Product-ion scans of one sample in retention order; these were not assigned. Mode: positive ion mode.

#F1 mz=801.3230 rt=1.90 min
strong (>30%): 280.097 345.075
medium (5-30%): 261.123 281.099 283.105 299.071 317.082 335.092 346.078 363.085 410.154 410.659 540.213 540.712 541.198 605.192
weak (<5%): 411.160 606.195

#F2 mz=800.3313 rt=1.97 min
strong (>30%): 280.097
medium (5-30%): 281.099 283.105 345.074 410.155 540.213 540.713 541.214
weak (<5%): 410.657

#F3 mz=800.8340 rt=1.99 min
strong (>30%): 280.097
medium (5-30%): 281.099 283.105 410.155 540.211 540.713
weak (<5%): 345.074 410.656 541.216

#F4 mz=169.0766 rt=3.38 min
strong (>30%): 169.076
medium (5-30%): 115.054

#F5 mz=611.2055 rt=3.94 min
strong (>30%): 296.045 298.042 367.082 369.079
medium (5-30%): 264.101 278.035 297.048 306.029 308.028 349.072 350.056 368.086
weak (<5%): 139.039 245.131 352.054

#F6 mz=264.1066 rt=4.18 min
strong (>30%): 219.091
medium (5-30%): 70.064 120.081 169.058 220.097 247.087 262.098

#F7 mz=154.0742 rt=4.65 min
strong (>30%): 70.065 154.073
medium (5-30%): 98.047 112.027 126.079

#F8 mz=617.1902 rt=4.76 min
strong (>30%): 235.119 617.189
medium (5-30%): 236.122 347.107 527.225 545.236 599.179 601.180
weak (<5%): 110.072 291.145 563.200 581.212 600.183

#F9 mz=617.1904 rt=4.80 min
strong (>30%): 235.119 617.188
medium (5-30%): 110.072 236.122 291.146 527.226 545.237 599.179 601.178
weak (<5%): 115.051 347.108 563.201 581.208

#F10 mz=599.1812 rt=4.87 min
strong (>30%): 235.119 599.176
medium (5-30%): 110.072 115.051 236.122 527.226
weak (<5%): 207.124

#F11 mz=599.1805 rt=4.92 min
strong (>30%): 235.120 599.178
medium (5-30%): 115.052 236.123 387.047 527.228 563.197
weak (<5%): 207.126

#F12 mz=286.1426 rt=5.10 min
strong (>30%): 130.066 286.142
medium (5-30%): 284.199

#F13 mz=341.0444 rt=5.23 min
strong (>30%): 123.067 323.015 325.013 339.046 341.043
medium (5-30%): 187.099 188.104 215.091 216.101 231.089 297.017 324.017 326.017

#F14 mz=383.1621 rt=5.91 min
strong (>30%): 383.160
medium (5-30%): 253.098

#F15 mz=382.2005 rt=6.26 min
strong (>30%): 382.199

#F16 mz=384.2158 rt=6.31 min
strong (>30%): 384.214
medium (5-30%): 382.199

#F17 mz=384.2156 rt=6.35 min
strong (>30%): 384.215
weak (<5%): 248.164 382.199

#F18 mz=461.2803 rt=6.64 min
strong (>30%): 198.128 461.278
medium (5-30%): 107.049 168.081 169.089 170.096 182.098 183.105 199.131

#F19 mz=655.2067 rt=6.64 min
strong (>30%): 291.145 655.204
medium (5-30%): 123.067 292.148 583.252

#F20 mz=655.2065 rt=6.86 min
strong (>30%): 291.146
medium (5-30%): 123.067 292.149 655.204

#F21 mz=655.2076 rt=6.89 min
strong (>30%): 291.145 655.205
medium (5-30%): 123.067 292.149

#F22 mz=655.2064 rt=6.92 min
strong (>30%): 291.145 655.204
medium (5-30%): 123.067 292.148

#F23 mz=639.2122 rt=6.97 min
strong (>30%): 291.145
medium (5-30%): 292.149 639.208
weak (<5%): 123.067

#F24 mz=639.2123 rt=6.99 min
strong (>30%): 291.145
medium (5-30%): 292.149 639.208
weak (<5%): 123.067

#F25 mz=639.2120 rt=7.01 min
strong (>30%): 291.145 639.208
medium (5-30%): 292.148
weak (<5%): 123.067

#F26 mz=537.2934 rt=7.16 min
strong (>30%): 537.291
medium (5-30%): 99.045 122.060 134.081 152.092 167.142 277.113 283.129 344.183 352.116 357.140 369.140
weak (<5%): 98.059 110.060

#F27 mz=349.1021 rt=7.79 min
strong (>30%): 333.069 334.075 349.100
medium (5-30%): 287.067 315.059 317.050 318.060

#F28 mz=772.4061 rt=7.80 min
strong (>30%): 772.403
medium (5-30%): 696.387 697.392
weak (<5%): 313.164 728.417

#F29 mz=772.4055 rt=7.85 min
strong (>30%): 772.403
medium (5-30%): 313.164 696.385 728.414

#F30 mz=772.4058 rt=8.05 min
strong (>30%): 772.402
medium (5-30%): 696.387 728.412
weak (<5%): 123.065 206.115 241.120 313.164 408.216 697.392

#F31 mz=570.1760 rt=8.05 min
strong (>30%): 570.174
medium (5-30%): 303.112 524.187
weak (<5%): 508.178

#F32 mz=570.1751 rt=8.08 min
strong (>30%): 570.174
medium (5-30%): 303.114
weak (<5%): 524.185

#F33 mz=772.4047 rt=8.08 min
strong (>30%): 772.401
medium (5-30%): 696.384 728.414
weak (<5%): 123.066 206.116 313.165 408.214 503.264 697.388

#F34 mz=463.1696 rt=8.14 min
strong (>30%): 281.084 331.066 346.090
medium (5-30%): 282.088 314.063 315.069 330.058 332.069 347.091 463.168
weak (<5%): 256.075 318.093

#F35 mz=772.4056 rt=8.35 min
strong (>30%): 772.402
medium (5-30%): 696.388 697.390 728.414
weak (<5%): 123.066 206.117 313.165 345.155 408.214 503.264 729.420

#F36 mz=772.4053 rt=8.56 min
strong (>30%): 772.401
medium (5-30%): 286.142 382.199 408.214 696.386 697.389 728.411 729.417
weak (<5%): 123.066 176.105 206.115 287.145 313.165 383.203

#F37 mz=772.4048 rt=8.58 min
strong (>30%): 772.401
medium (5-30%): 286.141 382.199 408.216 696.385 697.388 728.413
weak (<5%): 122.057 123.066 176.103 206.115 241.121 287.144 313.164 383.202 384.212 729.416

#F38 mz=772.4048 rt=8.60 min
strong (>30%): 772.400
medium (5-30%): 382.201 696.386 697.388 728.412 729.416
weak (<5%): 123.066 206.116 286.143 408.212

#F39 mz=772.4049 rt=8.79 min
strong (>30%): 772.402
medium (5-30%): 696.387 728.413 729.415
weak (<5%): 286.140 382.201 408.214 697.391

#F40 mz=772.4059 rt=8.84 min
strong (>30%): 772.401
medium (5-30%): 408.214 696.385 728.411 729.415
weak (<5%): 286.142 382.199 697.392

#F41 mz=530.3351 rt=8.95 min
strong (>30%): 195.113 530.334
medium (5-30%): 167.118 167.144 196.116 320.172

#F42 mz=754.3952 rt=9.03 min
strong (>30%): 754.391
medium (5-30%): 408.215 678.374 679.378 680.391 710.403
weak (<5%): 123.065 206.113

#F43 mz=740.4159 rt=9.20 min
strong (>30%): 664.396 665.399 740.411
medium (5-30%): 448.245 666.404
weak (<5%): 449.249 528.344

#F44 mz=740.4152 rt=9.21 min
strong (>30%): 664.397 665.400 740.412
medium (5-30%): 448.246 528.346 666.403
weak (<5%): 449.249

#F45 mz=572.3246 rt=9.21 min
strong (>30%): 282.186 291.145
medium (5-30%): 283.189 292.148 572.324
weak (<5%): 184.076

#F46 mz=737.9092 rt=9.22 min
strong (>30%): 664.397
medium (5-30%): 665.400 699.396 699.896
weak (<5%): 340.684 661.390 661.889 662.350 666.404

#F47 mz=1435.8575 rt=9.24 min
strong (>30%): 423.253 718.432 719.434
medium (5-30%): 246.149 272.165 283.169 377.248 379.263 387.232 405.243 424.257 624.406 642.415 643.419 686.405 687.409 720.438 1435.854

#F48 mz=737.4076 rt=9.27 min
strong (>30%): 664.396
medium (5-30%): 95.085 271.168 282.184 340.686 423.253 526.298 661.386 661.889 662.348 662.389 665.400 666.407 699.395 699.897 700.397 718.431 737.402

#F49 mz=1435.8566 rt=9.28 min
strong (>30%): 423.252 718.430 719.434
medium (5-30%): 246.149 283.169 361.252 377.247 379.262 387.231 405.242 424.256 624.404 642.415 643.418 686.404 687.408 720.437 1435.853

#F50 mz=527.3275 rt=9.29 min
strong (>30%): 256.169 272.164
medium (5-30%): 257.173 273.168

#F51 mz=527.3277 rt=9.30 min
strong (>30%): 256.169 272.164
medium (5-30%): 257.173 273.168

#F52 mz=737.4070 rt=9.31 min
strong (>30%): 664.396
medium (5-30%): 340.686 661.387 661.888 662.351 663.353 665.400 666.403 699.395 699.897 700.398 737.398
weak (<5%): 95.084 229.122 423.256

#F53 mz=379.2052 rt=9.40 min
strong (>30%): 379.204
medium (5-30%): 107.049 166.054 267.079 268.087 340.684 341.185 361.193
weak (<5%): 184.066 249.069 249.106 341.687

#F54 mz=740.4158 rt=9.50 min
strong (>30%): 664.397 665.400 740.411
medium (5-30%): 448.246 666.403
weak (<5%): 449.247 528.345

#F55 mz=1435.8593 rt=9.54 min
strong (>30%): 379.264 642.415 718.431 719.434
medium (5-30%): 95.086 246.149 272.165 283.169 290.175 361.253 380.267 396.290 405.243 423.253 643.419 686.405 720.438 1435.853

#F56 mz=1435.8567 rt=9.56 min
strong (>30%): 379.263 642.415 718.431 719.435
medium (5-30%): 95.086 246.149 272.165 283.169 290.176 361.253 380.267 396.289 405.242 423.254 643.418 686.405 720.437 1435.855

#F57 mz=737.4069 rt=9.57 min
strong (>30%): 364.100 664.396
medium (5-30%): 95.086 365.103 398.241 661.387 661.888 662.388 665.401 699.396 699.898
weak (<5%): 340.686 346.092 642.409 663.358 666.401

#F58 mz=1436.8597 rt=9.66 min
strong (>30%): 423.253 718.430 719.433 1436.858
medium (5-30%): 95.086 246.149 265.159 272.165 283.170 290.175 356.222 379.264 387.233 405.242 424.256 642.415 686.404 720.437

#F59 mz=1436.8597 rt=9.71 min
strong (>30%): 423.253 718.431 719.434
medium (5-30%): 95.086 246.149 265.159 272.165 283.170 290.176 356.222 379.264 387.232 405.243 424.257 642.417 686.406 720.438 1436.857

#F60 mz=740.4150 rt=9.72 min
strong (>30%): 664.398 665.402 740.414
medium (5-30%): 448.247 449.250 666.405
weak (<5%): 528.345

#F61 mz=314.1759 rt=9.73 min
strong (>30%): 184.076 202.087 212.071 214.087 314.175
medium (5-30%): 120.044 146.061 173.085 185.081 186.092 213.074
weak (<5%): 203.091 215.090 240.101

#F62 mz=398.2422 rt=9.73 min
strong (>30%): 398.242
medium (5-30%): 356.072

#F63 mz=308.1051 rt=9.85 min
strong (>30%): 247.076 275.070 308.104
medium (5-30%): 191.087 219.080 248.079 258.067 276.074 293.080

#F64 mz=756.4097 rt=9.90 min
strong (>30%): 448.245 756.406
medium (5-30%): 331.152 449.249 476.241 680.391 681.392 712.415 754.387
weak (<5%): 206.116 255.135 406.235 477.245

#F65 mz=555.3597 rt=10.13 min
strong (>30%): 270.186 286.180
medium (5-30%): 271.188 287.184

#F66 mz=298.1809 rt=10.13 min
strong (>30%): 298.180
medium (5-30%): 167.144 173.083 184.075 186.091 198.091 213.077 228.103 281.213
weak (<5%): 99.045 172.076 210.091 212.071 214.082

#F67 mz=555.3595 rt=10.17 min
strong (>30%): 270.186 286.180
medium (5-30%): 271.189 287.184

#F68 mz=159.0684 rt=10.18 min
strong (>30%): 130.065 159.068
medium (5-30%): 120.045
weak (<5%): 92.049

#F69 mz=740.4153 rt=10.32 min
strong (>30%): 448.246 449.250 664.397 665.400 740.412
medium (5-30%): 312.196 406.236 437.195 666.404 738.397
weak (<5%): 450.255

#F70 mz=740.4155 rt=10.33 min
strong (>30%): 448.245 664.395 665.399 740.411
medium (5-30%): 312.194 406.234 437.196 449.249 666.402 738.394

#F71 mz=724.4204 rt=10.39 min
strong (>30%): 648.401 649.405 724.417
medium (5-30%): 432.251 650.410
weak (<5%): 433.252 528.346

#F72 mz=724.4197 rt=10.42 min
strong (>30%): 648.401 649.405 724.416
medium (5-30%): 432.250 433.255 650.408
weak (<5%): 528.344

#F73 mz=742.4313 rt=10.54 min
strong (>30%): 448.246 450.260 666.412 740.411 742.426
medium (5-30%): 206.115 449.248 451.265 664.396 665.401 667.415 668.417
weak (<5%): 176.105 314.209 430.235

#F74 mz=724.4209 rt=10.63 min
strong (>30%): 648.402 649.406 724.417
medium (5-30%): 432.251 650.407
weak (<5%): 433.256 528.345

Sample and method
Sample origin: Burkholderia
MS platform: impact
This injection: medium: LB; strain: Burkholderia multivorans CF-1; time: 48 h; extract: ethyl acetate
Data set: Burkholderia trimethoprim LB
